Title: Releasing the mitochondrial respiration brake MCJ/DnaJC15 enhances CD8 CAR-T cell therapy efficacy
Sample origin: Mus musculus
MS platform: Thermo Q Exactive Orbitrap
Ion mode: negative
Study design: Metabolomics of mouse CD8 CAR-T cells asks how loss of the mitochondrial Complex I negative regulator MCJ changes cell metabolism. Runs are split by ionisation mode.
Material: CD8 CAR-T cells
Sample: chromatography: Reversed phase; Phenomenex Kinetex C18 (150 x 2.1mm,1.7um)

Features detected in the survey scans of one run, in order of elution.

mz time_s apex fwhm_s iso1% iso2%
255.160 120 3.6e5 5 - -
425.258 120 3.2e5 3 - -
664.383 120 2.5e5 11 - -
399.203 120 1.7e5 9 - -
85.029 120 1.4e5 18 - -
790.503 120 1.4e5 10 - -
690.399 120 1.2e5 6 - -
401.254 120 1.1e5 2 - -
329.197 120 2.6e5 7 - -
469.283 120 2.3e5 3 - -
417.249 120 1.9e5 10 - -
751.368 120 1.8e5 2 - -
375.257 120 1.6e5 16 - -
165.092 120 1.4e5 6 - -
343.176 121 4.0e5 14 21 -
269.070 121 3.3e5 6 - -
325.202 121 2.5e5 9 - -
267.160 121 2.4e5 9 - -
215.129 121 2.1e5 4 - -
708.410 121 1.8e5 11 - -
443.229 121 1.5e5 15 - -
680.378 121 1.5e5 14 - -
543.445 121 1.4e5 2 - -
734.425 121 1.4e5 8 - -
457.244 121 1.3e5 10 - -
143.071 121 9.5e4 2 - -
335.223 121 9.5e4 2 - -
295.086 121 8.9e4 2 - -
579.350 121 8.5e4 3 - -
473.283 121 5.5e5 3 - -
602.346 121 4.9e5 10 36 -
395.247 121 4.2e5 2 - -
761.581 121 4.0e5 14 - -
357.192 121 3.6e5 10 - -
678.399 121 3.0e5 13 33 -
747.566 121 3.0e5 12 48 -
588.331 121 2.9e5 9 37 -
708.446 121 2.6e5 11 - -
694.430 121 2.0e5 12 - -
141.092 121 1.8e5 4 - -
445.372 121 1.8e5 9 - -
413.218 121 1.6e5 11 - -
723.372 121 1.5e5 2 - -
503.250 121 1.5e5 10 - -
404.201 121 1.4e5 4 - -
339.182 121 1.3e5 8 - -
725.389 121 1.3e5 2 - -
479.284 121 1.3e5 1 - -
667.403 121 1.3e5 10 - -
524.299 121 1.3e5 2 - -
331.213 121 1.1e5 4 - -
147.959 121 1.0e5 7 - -
608.357 121 9.0e4 5 - -
517.265 121 8.8e4 2 - -
415.270 121 8.6e4 2 - -
432.232 121 7.6e4 2 - -
281.140 121 3.1e5 10 - -
704.414 121 1.2e5 9 - -
471.224 121 9.2e4 2 - -
429.180 121 5.0e5 16 - -
221.155 121 4.3e5 3 - -
356.172 121 3.5e5 3 - -
329.153 121 3.1e5 3 - -
713.375 121 2.8e5 3 49 -
439.274 121 2.7e5 2 - -
450.234 121 2.1e5 2 - -
220.147 121 1.5e5 2 - -
773.433 121 1.4e5 3 - -
889.564 121 1.4e5 14 - -
532.268 121 1.3e5 4 - -
636.352 121 1.2e5 6 - -
252.059 121 1.2e5 6 - -
301.129 121 1.0e5 2 - -
207.103 122 5.6e5 6 - -
415.234 122 4.1e5 5 - -
706.394 122 2.2e5 10 - -
313.202 122 1.9e5 8 - -
475.255 122 1.9e5 12 - -
720.410 122 1.8e5 13 - -
489.279 122 1.5e5 2 - -
375.277 122 1.3e5 5 - -
159.066 122 1.2e5 5 - -
315.076 122 1.1e5 3 - -
235.134 122 1.0e5 5 - -
228.991 122 8.9e4 3 - -
706.430 122 8.4e4 2 - -
165.056 122 2.5e5 4 - -
197.118 122 2.3e5 12 - -
678.362 122 1.2e5 6 - -
562.315 122 1.2e5 2 - -
383.244 122 1.1e5 1 - -
375.309 122 1.1e5 2 - -
257.176 122 6.2e5 5 - -
818.592 122 3.0e5 10 - -
564.331 122 2.7e5 9 - -
366.168 122 2.0e5 19 - -
486.380 122 1.1e5 10 - -
762.419 122 9.8e4 2 - -
235.170 122 4.3e5 4 - -
287.186 122 4.2e5 4 25 -
608.321 122 2.9e5 9 - -
327.218 122 2.6e5 11 - -
622.336 122 2.4e5 8 - -
874.545 122 1.9e5 16 - -
325.166 122 1.8e5 16 - -
846.550 122 1.3e5 8 - -
343.249 122 1.1e5 3 - -
790.560 122 1.0e5 4 - -
634.373 122 9.7e4 6 - -
291.160 123 4.4e5 4 - -
269.176 123 4.0e5 5 - -
430.263 123 3.9e5 2 41 -
187.098 123 3.1e5 4 - -
383.175 123 3.0e5 16 - -
461.239 123 2.6e5 11 - -
443.141 123 2.4e5 22 - -
779.506 123 1.7e5 13 - -
681.418 123 1.7e5 11 - -
481.300 123 1.3e5 2 - -
789.547 123 1.0e5 1 - -
684.479 123 9.3e4 2 - -
845.611 123 8.1e4 2 - -
167.108 123 5.8e5 3 - -
357.123 123 5.0e5 15 - -
401.302 123 4.4e5 3 - -
761.517 123 2.3e5 11 - -
237.113 123 2.2e5 4 - -
804.576 123 1.9e5 14 - -
478.294 123 1.2e5 7 - -
295.086 123 1.2e5 2 - -
331.249 123 9.9e4 2 - -
343.213 123 5.4e5 4 - -
419.229 123 3.2e5 11 - -
251.129 123 2.0e5 4 - -
461.276 123 1.8e5 9 - -
580.362 123 1.6e5 15 - -
489.270 123 1.5e5 17 - -
813.547 123 1.4e5 10 - -
181.123 123 1.2e5 2 - -
273.207 123 1.1e5 4 - -
143.071 123 9.2e4 2 - -
295.155 124 3.7e5 4 - -
890.540 124 3.2e5 13 58 -
784.513 124 2.4e5 11 48 -
650.368 124 1.9e5 14 - -
844.607 124 1.8e5 16 - -
279.160 124 1.7e5 4 - -
803.564 124 1.5e5 11 - -
385.223 124 1.4e5 15 - -
285.271 124 1.3e5 6 - -
870.550 124 1.2e5 12 - -
355.213 124 1.2e5 7 - -
473.275 124 1.1e5 4 - -
261.150 124 1.1e5 9 - -
690.399 124 1.1e5 3 - -
720.445 124 8.6e4 2 - -
710.389 124 8.3e4 2 - -
760.514 124 5.3e5 11 - -
788.538 124 2.4e5 9 - -
407.192 124 2.3e5 4 - -
762.585 124 2.0e5 11 - -
477.271 124 1.7e5 11 - -
897.569 124 1.5e5 15 - -
359.262 124 1.4e5 15 - -
709.449 124 1.2e5 2 - -
211.098 124 1.0e5 2 - -
762.456 124 9.2e4 5 - -
517.265 124 8.9e4 3 - -
405.268 124 2.4e5 16 - -
683.475 124 1.9e5 10 - -
914.576 124 1.1e5 9 - -
430.182 124 1.0e5 4 - -
571.312 124 9.5e4 2 - -
461.182 124 1.5e5 2 - -
806.498 124 1.5e5 10 - -
796.513 124 1.3e5 11 - -
840.576 124 1.3e5 9 - -
375.239 124 1.2e5 4 - -
177.092 124 9.8e4 4 - -
904.556 125 4.8e5 14 51 -
265.144 125 3.9e5 18 - -
166.051 125 3.2e5 4 - -
896.566 125 2.4e5 13 - -
882.550 125 2.2e5 11 - -
387.286 125 1.9e5 3 - -
887.555 125 1.7e5 11 - -
473.403 125 1.4e5 3 - -
125.097 125 1.3e5 4 - -
900.561 125 1.1e5 4 - -
173.118 125 9.8e4 3 - -
447.260 125 9.3e4 2 - -
826.560 125 7.5e4 2 - -
816.576 125 5.5e5 14 52 -
191.108 125 4.3e5 4 - -
578.347 125 3.9e5 11 - -
802.560 125 3.6e5 14 - -
758.498 125 2.9e5 4 - -
888.561 125 2.9e5 11 - -
864.560 125 2.6e5 12 - -
237.150 125 2.6e5 3 - -
